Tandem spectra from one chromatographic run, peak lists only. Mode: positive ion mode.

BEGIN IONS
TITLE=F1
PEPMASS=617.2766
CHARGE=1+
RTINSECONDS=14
112.896 100
114.893 38
151.951 3
196.878 8
212.852 11
214.850 4
220.898 3
292.792 3
334.775 3
352.748 4
END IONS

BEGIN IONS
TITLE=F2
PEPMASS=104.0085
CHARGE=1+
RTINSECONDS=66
56.965 6
58.066 21
59.050 5
60.987 8
71.952 4
78.997 16
84.960 25
86.097 3
97.008 100
99.003 5
END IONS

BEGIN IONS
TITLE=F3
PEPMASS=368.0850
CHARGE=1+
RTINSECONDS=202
103.039 4
124.087 3
127.111 4
138.056 3
139.059 3
184.170 100
185.173 21
197.038 3
213.113 13
368.087 4
END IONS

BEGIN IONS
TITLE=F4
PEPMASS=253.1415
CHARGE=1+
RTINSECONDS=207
89.060 14
90.063 7
185.945 8
230.050 8
253.141 100
END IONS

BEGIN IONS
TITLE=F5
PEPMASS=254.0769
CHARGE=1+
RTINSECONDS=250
84.960 4
133.065 77
209.067 5
224.213 3
227.077 4
231.061 68
232.083 8
236.067 22
250.093 5
254.077 100
END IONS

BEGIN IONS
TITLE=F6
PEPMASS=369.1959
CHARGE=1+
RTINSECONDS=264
99.044 5
229.075 44
234.772 5
247.085 8
269.106 48
333.173 25
334.176 7
351.184 43
369.194 100
END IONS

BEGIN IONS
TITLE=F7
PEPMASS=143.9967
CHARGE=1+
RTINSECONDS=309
56.965 4
79.018 12
84.960 69
88.023 7
97.008 9
102.970 14
120.024 11
120.981 5
121.966 28
122.019 100
END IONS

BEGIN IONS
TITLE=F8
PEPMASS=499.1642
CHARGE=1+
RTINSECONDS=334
98.975 53
116.986 28
124.991 27
143.002 100
161.012 70
185.012 44
251.058 32
277.074 26
471.172 21
499.163 54
END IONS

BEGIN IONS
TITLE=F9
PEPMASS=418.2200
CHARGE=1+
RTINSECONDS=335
119.086 100
120.089 67
121.092 16
END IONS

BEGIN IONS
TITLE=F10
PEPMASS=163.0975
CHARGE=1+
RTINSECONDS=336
71.930 5
72.937 33
79.055 5
90.948 12
100.024 5
113.964 100
131.974 47
139.982 8
140.030 6
163.098 19
END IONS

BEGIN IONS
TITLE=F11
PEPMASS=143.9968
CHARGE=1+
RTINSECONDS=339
62.929 14
79.018 35
84.960 66
88.023 21
102.970 12
103.955 9
120.024 9
120.965 10
121.966 86
122.019 100
END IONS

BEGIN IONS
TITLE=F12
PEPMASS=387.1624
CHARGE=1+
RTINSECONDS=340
56.965 13
136.921 15
154.932 42
172.943 87
190.953 68
323.120 34
324.124 4
341.131 100
342.133 11
359.143 9
END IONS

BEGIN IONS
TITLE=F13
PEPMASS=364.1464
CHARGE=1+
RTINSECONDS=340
113.964 19
116.002 9
134.013 10
154.932 44
172.943 100
190.954 54
213.969 23
323.119 37
341.130 99
342.134 8
END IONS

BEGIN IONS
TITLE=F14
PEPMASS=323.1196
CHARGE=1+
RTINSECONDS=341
56.965 19
136.922 13
154.932 24
172.943 100
190.953 100
202.152 3
226.986 4
247.047 4
259.134 4
323.120 8
END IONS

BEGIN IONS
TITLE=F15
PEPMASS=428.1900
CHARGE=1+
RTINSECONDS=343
102.971 3
127.040 4
154.932 9
172.929 6
172.942 46
190.954 26
305.109 5
323.119 24
341.131 100
342.134 4
END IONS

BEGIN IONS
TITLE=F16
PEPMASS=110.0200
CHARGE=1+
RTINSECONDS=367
55.055 2
72.937 3
77.999 10
81.034 9
86.006 2
87.004 100
88.004 11
96.009 8
97.010 5
END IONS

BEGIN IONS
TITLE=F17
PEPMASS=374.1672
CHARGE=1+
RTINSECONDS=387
56.965 15
136.922 10
154.932 29
172.943 100
190.953 72
195.960 4
351.152 17
369.161 33
END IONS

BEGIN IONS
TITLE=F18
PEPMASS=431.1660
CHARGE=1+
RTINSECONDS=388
113.964 100
131.974 52
211.931 38
269.159 5
285.148 5
287.167 49
307.903 4
367.125 5
385.134 7
404.477 5
END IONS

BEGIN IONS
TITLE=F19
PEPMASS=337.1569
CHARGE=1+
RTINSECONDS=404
72.047 5
80.948 12
122.842 5
149.822 5
182.218 6
271.099 25
273.115 36
291.125 100
309.139 7
314.142 8
END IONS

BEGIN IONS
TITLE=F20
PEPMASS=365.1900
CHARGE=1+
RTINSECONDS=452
279.104 6
281.120 26
283.135 13
299.130 15
301.146 100
301.179 4
302.148 13
319.156 68
320.161 14
324.161 12
END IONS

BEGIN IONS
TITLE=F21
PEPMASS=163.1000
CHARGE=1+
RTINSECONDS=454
55.935 3
72.937 30
90.948 11
100.024 3
105.033 3
112.967 3
113.964 100
131.974 37
154.990 3
163.098 31
END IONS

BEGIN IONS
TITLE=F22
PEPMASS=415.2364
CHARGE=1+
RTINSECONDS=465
119.086 16
295.194 15
313.205 100
314.210 4
330.856 4
331.217 45
332.220 4
369.233 4
371.013 4
415.238 5
END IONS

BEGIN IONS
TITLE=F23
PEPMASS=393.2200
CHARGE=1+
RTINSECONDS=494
305.121 3
307.135 16
309.150 35
311.165 22
325.147 4
327.161 21
329.177 100
330.180 14
347.188 48
370.204 3
END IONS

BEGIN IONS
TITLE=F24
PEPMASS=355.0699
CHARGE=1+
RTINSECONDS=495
61.011 12
73.047 43
79.021 23
91.057 100
93.037 24
95.016 29
117.073 14
131.089 15
285.010 57
355.070 38
END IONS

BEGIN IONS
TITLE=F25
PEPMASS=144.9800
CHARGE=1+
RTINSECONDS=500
62.929 19
103.956 11
121.966 100
144.982 5
END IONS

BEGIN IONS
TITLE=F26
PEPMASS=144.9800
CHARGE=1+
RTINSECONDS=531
62.929 18
103.956 10
121.966 100
144.982 7
END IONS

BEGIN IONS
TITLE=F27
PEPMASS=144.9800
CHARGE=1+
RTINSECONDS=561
62.930 18
103.956 11
121.966 100
144.982 5
END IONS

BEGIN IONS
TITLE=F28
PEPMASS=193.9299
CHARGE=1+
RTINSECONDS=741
58.066 30
84.960 12
113.964 4
135.044 100
141.971 5
147.080 4
151.076 4
170.914 15
188.925 44
193.930 31
END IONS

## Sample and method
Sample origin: Homo sapiens
Instrument: Q Exactive
Preparation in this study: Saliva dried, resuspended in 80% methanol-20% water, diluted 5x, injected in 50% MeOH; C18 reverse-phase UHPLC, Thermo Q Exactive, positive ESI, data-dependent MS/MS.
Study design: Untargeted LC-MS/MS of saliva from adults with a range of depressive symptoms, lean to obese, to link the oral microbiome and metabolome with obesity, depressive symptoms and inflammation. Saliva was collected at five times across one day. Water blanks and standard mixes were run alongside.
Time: 10:00 h
Extract: 80% methanol
Material: saliva
Dataset: SEED - Saliva Dataset
Tags: saliva, human, SEED
